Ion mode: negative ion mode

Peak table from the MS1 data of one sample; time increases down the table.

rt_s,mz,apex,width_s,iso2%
268,633.252,2.2e1,6,-
268,778.280,1.2e1,3,-
268,867.261,1.6e1,4,-
268,101.940,6.1e0,4,-
269,372.042,1.8e1,6,-
269,174.882,1.6e1,3,-
269,631.258,1.3e1,3,-
271,474.155,1.7e1,2,-
271,529.979,5.1e1,4,-
271,980.093,3.8e1,3,-
271,223.098,2.9e1,3,-
271,146.046,2.0e1,3,-
271,559.028,1.8e1,3,-
271,846.005,1.7e1,3,-
271,115.924,1.6e1,6,-
271,1028.243,8.1e0,4,-
272,477.586,5.6e1,2,-
272,284.003,5.5e1,3,-
272,463.048,4.3e1,3,-
272,154.059,4.2e1,3,-
272,128.935,1.1e1,4,-
272,511.064,6.2e1,4,-
272,372.051,1.7e1,12,-
272,128.038,1.5e1,3,-
273,493.053,4.7e1,4,-
273,247.847,1.3e1,3,-
273,916.166,4.7e1,3,-
274,536.078,2.7e1,3,-
274,740.206,2.3e1,4,-
274,537.103,1.1e1,4,-
275,102.950,1.6e1,3,-
276,593.149,1.6e1,4,-
276,103.923,1.5e1,11,-
277,1208.257,3.2e1,3,-
277,1055.243,1.6e1,5,-
277,693.112,2.7e1,3,99
277,674.080,2.5e1,3,-
277,646.155,1.4e1,3,-
277,601.124,7.1e0,4,-
278,711.129,1.4e1,4,-
278,907.343,1.1e1,4,-
279,991.369,4.1e1,6,-
279,183.018,1.6e1,5,-
279,633.278,1.3e1,6,-
280,537.166,2.4e1,4,-
280,117.934,6.1e0,5,-
280,618.106,3.5e1,3,-
280,134.994,1.1e1,6,-
280,729.255,1.1e1,3,-
281,102.954,2.3e1,3,-
281,118.992,1.0e1,4,-
281,173.873,1.4e1,5,-
282,607.163,5.0e1,4,-
282,223.069,8.1e0,4,-
282,591.156,1.4e1,5,-
282,982.297,6.1e0,4,-
283,146.940,1.7e1,10,-
283,115.924,1.6e1,11,-
283,103.922,1.2e1,3,-
283,754.220,1.1e1,3,-
284,579.128,1.4e1,4,-
284,101.028,5.3e0,5,-
285,372.037,1.4e1,3,-
285,543.075,1.0e1,4,-
285,820.273,8.1e0,4,-
286,405.184,1.3e1,4,-
286,397.157,4.4e1,3,-
286,134.987,1.1e1,8,-
287,555.213,1.6e1,4,-
287,134.991,1.6e1,7,-
287,551.225,2.1e1,2,-
288,371.116,3.5e1,3,-
288,117.935,9.1e0,3,-
288,353.108,6.6e1,3,-
288,632.088,4.2e1,3,-
288,207.018,2.5e1,4,-
288,463.145,1.7e1,3,-
288,161.050,8.8e0,3,-
288,145.937,8.1e0,9,-
289,604.054,4.5e1,3,-
289,385.152,3.2e1,4,-
289,559.068,2.7e1,5,-
289,342.106,1.6e1,5,-
289,390.127,4.2e1,4,-
289,102.951,2.9e1,10,-
289,162.988,1.1e1,9,-
289,1003.357,6.0e0,4,-
290,785.192,3.4e1,4,-
290,795.276,2.1e1,5,-
290,117.931,1.3e1,4,-
290,808.290,8.1e0,5,-
291,183.018,1.7e1,7,-
291,761.270,1.6e1,2,-
291,352.857,8.1e0,4,-
291,651.182,1.1e1,6,-
292,965.337,3.6e1,4,-
292,415.199,2.5e1,3,-
293,155.110,5.2e1,3,-
293,966.326,2.0e1,4,-
293,100.935,1.5e1,5,-
294,489.956,2.5e1,6,-
294,738.077,3.9e1,4,-
294,1076.170,3.3e1,3,-
294,477.058,2.6e1,5,-
294,1093.296,2.4e1,4,-
294,224.744,2.4e1,4,-
294,310.103,2.2e1,3,-
294,706.135,1.7e1,4,-
294,1124.085,1.5e1,5,-
295,748.062,6.3e1,4,-
295,729.065,5.7e1,4,-
295,719.096,5.1e1,5,-
295,178.066,5.0e1,5,-
295,823.304,4.9e1,6,-
295,207.035,3.8e1,4,-
295,1042.164,3.6e1,4,-
295,617.057,3.4e1,4,-
295,351.019,3.3e1,4,-
295,371.063,2.8e1,3,-
295,742.078,2.5e1,3,-
295,163.043,6.4e1,4,-
295,768.039,3.6e1,4,-
295,1125.078,3.0e1,3,-
295,696.147,2.3e1,5,-
295,765.052,2.3e1,3,-
295,433.109,2.1e1,3,-
295,457.996,2.0e1,3,-
295,785.980,2.0e1,4,-
295,379.040,1.9e1,5,-
295,834.016,1.8e1,5,-
295,769.053,1.7e1,6,-
296,665.140,6.2e1,6,-
296,134.024,3.8e1,5,-
296,848.990,3.4e1,5,-
296,699.120,3.0e1,3,-
296,436.999,3.0e1,3,-
296,600.933,2.7e1,4,-
296,481.996,2.6e1,3,-
296,477.063,2.5e1,6,-
296,342.115,2.4e1,4,-
296,777.059,1.7e1,8,-
296,121.032,1.5e1,5,-
296,555.929,2.0e1,6,-
297,356.101,2.4e1,6,-
298,763.287,3.8e1,3,-
298,947.277,3.6e1,5,-
298,764.301,2.0e1,3,-
298,509.928,1.5e1,4,-
299,208.043,6.0e1,3,-
299,446.121,4.8e1,6,-
299,785.999,2.2e1,4,-
299,207.026,1.7e1,4,-
299,526.004,3.5e1,4,-
299,231.936,3.2e1,2,-
299,439.998,3.1e1,4,-
299,716.049,2.1e1,4,-
299,786.972,1.1e1,3,-
299,203.068,9.1e0,4,-
300,143.955,4.1e1,3,-
300,392.997,3.7e1,4,-
300,187.941,3.5e1,4,-
300,342.109,1.6e1,3,-
300,686.110,1.5e1,4,-
300,317.067,1.1e1,4,-
300,203.937,1.1e1,3,-
300,379.035,1.5e1,3,-
301,615.217,1.7e1,8,-
301,481.031,2.9e1,6,-
301,115.925,1.9e1,4,-
301,135.049,9.7e0,7,-
301,162.990,9.1e0,4,-
302,146.940,1.0e1,4,-
303,593.000,3.4e1,4,-
303,701.086,2.0e1,4,-
303,173.874,8.1e0,6,-
303,824.297,8.1e0,5,-
304,618.108,4.1e1,4,-
304,753.220,3.4e1,4,-
304,183.016,2.1e1,5,-
304,672.258,1.2e1,4,-
304,753.236,4.6e1,7,-
304,520.184,1.9e1,3,-
304,695.145,1.2e1,8,-
305,206.978,1.7e1,6,-
305,102.952,2.5e1,18,-
306,134.995,1.2e1,7,-
306,763.266,1.0e1,3,-
306,179.077,7.1e0,5,-
306,163.041,2.5e1,4,-
306,118.998,1.1e1,5,-
306,561.129,1.1e1,4,-
306,103.926,1.0e1,8,-
307,389.132,4.7e1,6,-
307,162.987,1.3e1,10,-
307,808.316,7.1e0,6,-
307,119.051,2.7e1,4,-
307,656.116,1.6e1,4,-
307,855.297,8.1e0,4,-
308,189.023,1.2e1,4,-
308,781.340,8.7e0,4,-
308,611.105,1.4e1,4,-
308,100.932,1.2e1,6,-
308,134.990,1.1e1,6,-
308,763.252,1.0e1,7,-
309,591.174,4.9e1,4,-
309,103.921,1.1e1,9,-
311,799.214,5.2e1,3,-
311,823.304,2.0e1,7,-
311,301.110,5.7e0,4,-
311,434.055,1.7e1,3,-
311,117.932,1.3e1,7,-
311,837.278,8.8e0,4,-
312,249.139,1.4e1,3,-
312,938.333,5.1e0,4,-
312,353.110,6.1e1,4,-
312,515.158,4.5e1,4,-
312,427.104,2.2e1,4,-
312,152.909,8.0e0,4,-
313,533.169,6.5e1,2,-
313,341.101,2.7e1,4,-
313,112.985,1.0e1,8,-
313,690.196,6.1e0,4,-
313,1009.284,5.1e0,5,-
314,673.227,1.4e1,5,-
314,183.019,1.9e1,10,-
314,118.998,1.1e1,3,-
315,532.088,1.6e1,2,-
315,115.924,1.5e1,10,-
315,731.053,1.1e1,4,-
315,690.196,6.1e0,4,-
315,847.225,1.7e1,5,-
316,381.964,2.3e1,3,-
316,662.259,1.3e1,4,-
316,537.327,1.2e1,4,-
316,845.230,8.1e0,5,-
316,121.034,3.5e1,4,-
316,577.169,2.2e1,7,-
316,823.295,2.0e1,3,-
317,501.160,5.2e1,3,-
317,577.160,3.1e1,7,-
317,146.939,1.7e1,9,-
317,218.877,1.0e1,4,-
317,416.114,6.5e1,3,-
317,753.236,2.5e1,5,-
317,860.253,6.1e0,5,-
318,533.017,2.2e1,3,-
318,807.295,1.9e1,5,-
318,133.018,1.6e1,10,-
318,115.920,1.5e1,9,-
318,518.015,8.1e0,5,-
318,494.075,8.1e0,4,-
318,577.006,5.0e1,4,-
318,352.857,6.1e0,4,-
319,745.306,4.1e1,3,-
319,479.811,7.6e0,3,-
319,782.302,2.5e1,4,-
319,634.080,1.7e1,4,-
319,152.895,1.4e1,4,-
319,589.052,1.1e1,5,-
320,824.313,1.5e1,6,-
320,784.156,9.1e0,4,-
320,101.939,6.1e0,3,-
320,419.136,5.6e1,5,-
320,759.245,3.6e1,5,-
321,583.065,1.7e1,5,-
321,798.267,1.7e1,3,-
321,825.325,1.3e1,4,-
321,100.935,1.1e1,4,-
321,514.116,7.9e0,4,-
322,823.308,3.2e1,3,-
322,631.240,7.1e0,6,-
322,757.233,3.9e1,6,-
322,102.951,2.7e1,5,-
322,372.037,9.6e0,3,-
323,558.228,1.2e1,5,-
323,173.873,1.2e1,4,-
323,762.270,8.1e0,5,-
323,385.159,3.0e1,3,-
323,895.343,1.6e1,5,-
323,262.862,8.1e0,4,-
324,793.342,1.1e1,4,-
324,704.260,3.1e1,4,-
325,179.110,4.4e1,5,-
325,799.204,2.4e1,3,-
325,386.160,1.3e1,4,-
325,223.098,4.2e1,3,-
325,501.152,2.4e1,4,-
325,135.125,1.1e1,3,-
325,174.880,1.0e1,4,-
326,385.151,5.3e1,3,-
326,469.206,1.4e1,4,-
326,190.929,8.1e0,3,-
326,215.032,5.7e1,5,-
326,562.002,4.4e1,5,-
326,678.149,2.0e1,4,-
326,694.132,1.4e1,2,-
326,564.014,1.2e1,5,-
326,731.069,1.0e1,5,-
327,223.060,4.0e1,4,-
327,573.165,2.8e1,6,-
327,535.313,2.0e1,3,-
327,699.246,1.2e1,4,-
327,759.259,2.8e1,2,-
327,639.182,1.3e1,5,-
328,115.922,1.8e1,9,-
328,683.374,1.4e1,5,-
328,901.277,1.3e1,3,-
329,134.993,1.5e1,9,-
329,100.932,1.3e1,8,-
330,681.366,2.6e1,4,-
330,387.152,1.5e1,4,-
330,162.985,1.5e1,4,-
331,187.101,3.4e1,5,-
331,103.922,1.5e1,17,-
331,112.987,1.2e1,5,-
331,730.060,9.1e0,9,-
331,221.125,1.3e1,3,-
331,835.268,5.9e0,4,-
332,145.932,1.2e1,7,-
332,681.347,1.0e1,5,-
332,178.982,9.9e0,4,-
333,535.309,2.3e1,4,-
333,777.285,7.1e0,4,-
333,183.016,1.5e1,7,-
334,757.243,5.3e1,8,-
334,773.221,4.1e0,4,-
335,206.975,1.9e1,14,-
335,385.162,1.1e1,2,-
335,678.140,1.0e1,4,-
335,543.175,1.3e1,7,-
335,118.990,7.1e0,4,-
336,114.943,6.1e0,6,-
337,146.942,1.4e1,5,-
337,101.939,1.1e1,8,-
339,102.951,3.2e1,12,-
339,115.924,2.2e1,12,-
339,795.310,1.2e1,5,-
339,174.879,1.1e1,7,-
339,805.294,9.1e0,3,-
339,672.211,7.1e0,6,-
339,387.163,4.1e1,6,-
339,117.931,1.4e1,12,-
340,677.146,2.9e1,4,-
340,486.085,3.7e1,4,-
340,388.175,1.3e1,3,-
341,481.176,1.3e1,5,-
341,178.980,1.2e1,4,-
341,679.118,7.0e0,3,-
341,183.013,1.7e1,12,-
342,543.172,5.3e1,5,-
342,575.158,2.1e1,3,-
342,112.989,2.0e1,7,-
342,523.354,1.7e1,3,-
342,945.299,9.1e0,2,-
343,206.977,1.6e1,4,-
343,601.273,4.6e1,6,-
344,521.339,3.2e1,4,-
344,603.294,3.0e1,5,-
344,155.113,6.1e0,3,-
345,775.310,5.2e1,4,-
345,677.137,2.4e1,8,-
345,779.308,1.8e1,3,-
345,547.122,9.6e0,4,-
345,693.105,3.4e1,4,-
346,691.097,5.9e1,5,-
346,367.110,5.4e1,3,-
346,606.166,1.1e1,3,-
346,691.106,6.7e1,5,-
346,115.920,2.5e1,4,-
346,695.094,1.9e1,5,-
346,777.300,1.7e1,6,-
346,709.094,6.5e0,6,-
347,613.153,3.3e1,5,-
347,860.239,9.1e0,4,-
347,224.064,6.2e0,4,-
347,730.041,9.1e0,6,-
348,839.307,2.3e1,3,-
348,780.322,1.4e1,5,-
348,146.940,1.4e1,4,-
348,691.256,6.1e0,6,-
348,692.257,6.1e0,6,-
348,118.999,1.0e1,6,-
348,547.084,7.1e0,4,-
349,690.091,1.5e1,3,-
349,577.330,1.4e1,5,-
349,162.983,1.4e1,7,-
351,523.352,2.8e1,4,-
351,206.971,1.9e1,9,-
351,190.928,1.3e1,6,-
351,210.955,5.1e0,7,-
351,133.015,4.1e0,3,-
351,678.123,1.0e1,5,-
352,218.868,8.1e0,7,-
353,820.256,8.5e0,4,-
353,134.991,1.6e1,11,-
353,959.318,1.5e1,4,-
353,757.245,1.1e1,4,-
354,464.109,3.8e1,5,-
354,179.110,1.3e1,6,-
355,137.011,5.0e1,137,-
